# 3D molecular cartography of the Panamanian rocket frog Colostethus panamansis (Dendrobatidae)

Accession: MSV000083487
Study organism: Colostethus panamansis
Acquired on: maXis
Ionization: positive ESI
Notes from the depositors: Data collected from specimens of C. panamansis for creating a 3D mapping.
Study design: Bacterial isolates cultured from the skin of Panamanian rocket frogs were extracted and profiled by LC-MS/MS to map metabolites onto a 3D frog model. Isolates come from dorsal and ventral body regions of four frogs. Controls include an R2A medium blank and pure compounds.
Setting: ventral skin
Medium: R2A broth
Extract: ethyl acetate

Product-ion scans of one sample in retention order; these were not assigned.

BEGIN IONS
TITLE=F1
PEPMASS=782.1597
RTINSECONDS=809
357.066 999
299.059 736
356.066 732
355.070 550
301.060 453
361.026 433
300.064 391
358.069 366
360.029 352
431.087 320
373.097 287
359.030 259
359.065 256
223.064 251
371.097 251
362.025 243
225.062 234
285.009 234
END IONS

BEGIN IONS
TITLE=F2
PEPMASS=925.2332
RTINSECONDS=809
355.068 999
299.061 563
239.095 560
371.100 498
429.085 495
356.070 460
359.026 453
445.118 327
430.089 262
373.087 229
225.040 225
167.054 212
372.099 211
357.067 211
223.061 181
360.017 168
285.008 165
711.112 165
END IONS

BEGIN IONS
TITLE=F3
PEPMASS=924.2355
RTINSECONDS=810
355.069 999
371.099 745
239.094 681
299.060 599
429.086 589
356.071 413
359.027 365
445.119 350
167.055 330
430.090 268
357.062 245
225.042 238
418.996 218
223.063 208
373.100 202
360.035 188
285.008 170
711.106 149
END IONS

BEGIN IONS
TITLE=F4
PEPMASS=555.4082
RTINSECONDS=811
225.045 999
355.065 916
223.063 820
553.386 676
285.010 576
227.206 559
286.006 545
228.200 537
266.993 519
299.061 493
309.133 480
324.257 463
230.975 445
442.140 441
185.097 423
339.035 419
351.167 406
182.050 401
END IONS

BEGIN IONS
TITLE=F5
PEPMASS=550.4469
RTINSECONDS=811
227.199 999
228.204 221
133.095 76
189.167 53
299.064 52
431.256 51
548.428 50
335.123 46
489.152 46
107.050 45
209.070 45
279.202 43
414.062 43
489.419 43
529.226 43
294.147 42
223.057 41
281.288 41
END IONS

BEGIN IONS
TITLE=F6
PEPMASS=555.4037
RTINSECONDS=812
299.061 999
225.041 756
224.070 543
228.206 540
553.385 537
237.109 520
229.048 486
309.169 462
316.158 405
447.246 371
451.271 368
168.991 334
238.121 320
103.034 317
230.063 307
344.316 304
300.060 297
437.218 297
END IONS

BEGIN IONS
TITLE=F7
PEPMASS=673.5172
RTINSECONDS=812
615.581 999
616.584 423
617.588 105
267.112 55
629.393 54
671.513 53
232.166 51
315.144 51
377.158 51
671.624 51
391.245 49
101.062 48
123.041 48
311.002 47
286.149 46
617.353 45
619.488 45
559.516 44
END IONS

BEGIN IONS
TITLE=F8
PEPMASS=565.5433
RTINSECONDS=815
310.310 999
282.281 952
311.307 219
299.304 173
283.283 170
281.296 160
327.335 107
328.341 74
309.332 58
209.116 51
563.371 45
300.310 42
131.087 39
221.077 35
295.135 35
152.102 34
375.327 34
449.382 33
END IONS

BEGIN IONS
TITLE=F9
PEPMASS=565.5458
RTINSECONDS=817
282.280 999
310.309 944
309.325 238
327.338 223
283.282 206
299.308 150
281.298 125
311.311 112
223.096 56
359.219 54
209.127 51
563.392 50
284.290 45
267.264 37
478.231 34
137.062 32
179.082 32
522.263 32
END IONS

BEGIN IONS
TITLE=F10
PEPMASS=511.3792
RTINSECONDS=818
508.498 999
179.066 838
137.081 830
239.135 822
277.139 746
356.343 746
509.525 746
346.184 738
207.093 715
193.077 699
194.088 676
457.285 676
107.083 669
309.130 669
249.025 623
284.172 615
361.013 615
384.140 584
END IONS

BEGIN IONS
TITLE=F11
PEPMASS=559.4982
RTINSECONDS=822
283.112 999
123.041 968
355.137 891
319.120 813
169.091 790
509.994 782
557.460 767
369.194 759
523.055 743
557.623 736
249.115 697
137.092 666
236.031 666
414.243 619
163.084 604
515.302 596
529.457 589
556.499 589
END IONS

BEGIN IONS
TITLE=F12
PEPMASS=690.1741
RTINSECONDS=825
361.027 999
360.029 633
357.069 542
362.026 499
359.028 494
431.088 488
432.089 464
239.094 456
167.054 380
241.092 356
356.071 355
225.042 354
240.096 338
358.070 308
433.085 261
227.039 253
430.089 253
301.058 244
END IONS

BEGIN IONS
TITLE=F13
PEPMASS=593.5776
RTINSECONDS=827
310.310 999
327.334 298
311.311 224
309.323 199
328.337 49
END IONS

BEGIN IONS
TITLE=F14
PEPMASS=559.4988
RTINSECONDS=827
216.100 999
297.047 803
319.018 795
209.078 771
131.069 763
131.007 740
503.315 724
181.084 716
251.082 708
336.970 700
229.091 661
382.320 645
192.977 637
123.039 614
343.075 590
237.105 582
271.079 582
557.438 582
END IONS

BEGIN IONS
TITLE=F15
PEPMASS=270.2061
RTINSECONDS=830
225.159 999
168.100 410
226.147 372
207.149 359
140.104 225
169.083 148
167.114 146
98.062 87
224.125 82
230.141 75
170.122 65
127.094 60
255.151 60
180.115 49
227.166 45
122.091 45
97.062 44
208.148 44
END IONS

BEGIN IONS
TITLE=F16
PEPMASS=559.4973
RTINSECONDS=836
209.083 999
557.465 765
281.159 678
557.438 678
233.040 654
321.081 608
304.021 602
276.883 549
281.128 532
196.064 508
193.090 503
204.148 503
120.942 491
277.149 491
397.132 491
390.240 479
187.053 462
214.987 450
END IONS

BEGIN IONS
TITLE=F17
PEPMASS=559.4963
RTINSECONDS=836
557.489 999
123.042 540
217.048 398
501.276 383
109.952 379
249.091 379
339.189 368
285.026 356
323.140 352
101.069 344
271.108 344
521.349 344
206.887 341
393.230 337
259.182 333
313.164 333
296.157 329
139.117 322
END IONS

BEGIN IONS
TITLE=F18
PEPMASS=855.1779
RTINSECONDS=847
226.952 999
357.066 806
361.030 420
216.921 416
299.061 411
158.962 405
355.066 383
300.063 361
387.008 344
301.062 315
225.044 284
372.098 271
373.098 265
300.966 259
362.925 253
123.039 251
208.891 245
356.064 243
END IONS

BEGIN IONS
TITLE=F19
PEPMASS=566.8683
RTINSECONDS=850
226.951 999
158.963 627
310.307 226
282.280 224
299.308 91
311.310 74
227.952 73
309.325 61
281.294 51
327.339 41
362.924 40
END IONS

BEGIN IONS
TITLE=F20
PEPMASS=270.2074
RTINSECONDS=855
225.159 999
168.102 351
167.117 220
226.160 202
140.106 190
207.148 146
98.060 124
126.092 103
179.119 86
208.153 61
END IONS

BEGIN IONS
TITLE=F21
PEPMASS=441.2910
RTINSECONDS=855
312.179 999
396.247 537
313.183 258
298.163 195
423.295 186
181.122 157
397.254 136
227.125 131
382.233 130
209.119 113
107.085 110
403.269 99
284.190 82
125.096 81
378.239 70
199.133 61
168.112 55
210.146 55
END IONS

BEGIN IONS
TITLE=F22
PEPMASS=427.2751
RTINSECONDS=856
298.164 999
382.233 869
381.283 269
299.167 265
336.222 227
382.277 182
383.241 152
280.154 142
185.115 127
409.280 121
270.172 108
167.104 103
213.113 101
364.224 100
337.219 89
107.085 87
325.207 83
238.146 67
END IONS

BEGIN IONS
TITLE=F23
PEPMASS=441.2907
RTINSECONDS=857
312.177 999
396.247 361
423.298 306
313.181 301
298.162 160
168.110 160
397.249 139
107.086 139
210.153 136
381.290 126
181.123 115
382.233 115
125.094 112
378.225 102
209.119 87
382.278 78
403.270 75
199.130 75
END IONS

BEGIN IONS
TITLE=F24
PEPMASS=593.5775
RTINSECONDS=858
310.308 999
311.311 234
327.335 201
309.325 179
328.340 47
END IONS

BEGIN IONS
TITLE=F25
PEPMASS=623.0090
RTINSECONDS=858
540.005 999
558.014 330
477.987 327
455.985 200
393.971 193
475.997 189
413.976 183
541.019 149
351.957 114
331.955 107
415.970 91
287.952 70
457.986 61
478.999 58
559.023 57
333.947 56
349.972 56
352.944 54
END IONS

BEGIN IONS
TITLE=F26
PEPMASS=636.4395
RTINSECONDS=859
495.440 999
496.444 351
254.249 162
285.241 128
109.101 119
212.208 118
211.206 91
633.378 43
493.417 42
123.116 39
98.922 39
634.391 39
494.423 36
310.299 33
283.223 33
433.341 33
216.920 33
255.250 33
END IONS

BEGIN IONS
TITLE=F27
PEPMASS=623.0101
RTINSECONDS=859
540.010 999
477.988 331
558.014 270
475.993 218
393.968 189
455.987 151
331.950 122
413.970 119
351.963 112
541.002 111
457.987 98
415.971 72
391.968 59
287.948 57
291.940 52
478.994 51
373.973 51
204.972 51
END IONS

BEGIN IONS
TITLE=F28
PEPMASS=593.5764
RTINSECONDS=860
310.308 999
309.323 211
311.317 140
327.338 108
328.338 57
END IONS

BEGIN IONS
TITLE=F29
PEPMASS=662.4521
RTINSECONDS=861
521.454 999
522.461 367
109.100 112
237.222 96
523.470 95
121.105 93
238.216 85
275.705 69
211.202 68
285.243 67
311.256 67
183.112 62
641.675 51
523.670 50
302.917 50
524.327 50
448.274 49
495.840 49
END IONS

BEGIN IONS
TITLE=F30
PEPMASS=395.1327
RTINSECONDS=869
247.093 999
107.049 417
166.934 327
214.920 316
100.976 303
246.103 301
317.255 282
174.136 272
232.179 272
296.947 272
155.039 264
341.944 264
280.218 256
336.970 256
148.032 253
253.057 235
114.073 232
297.060 232
END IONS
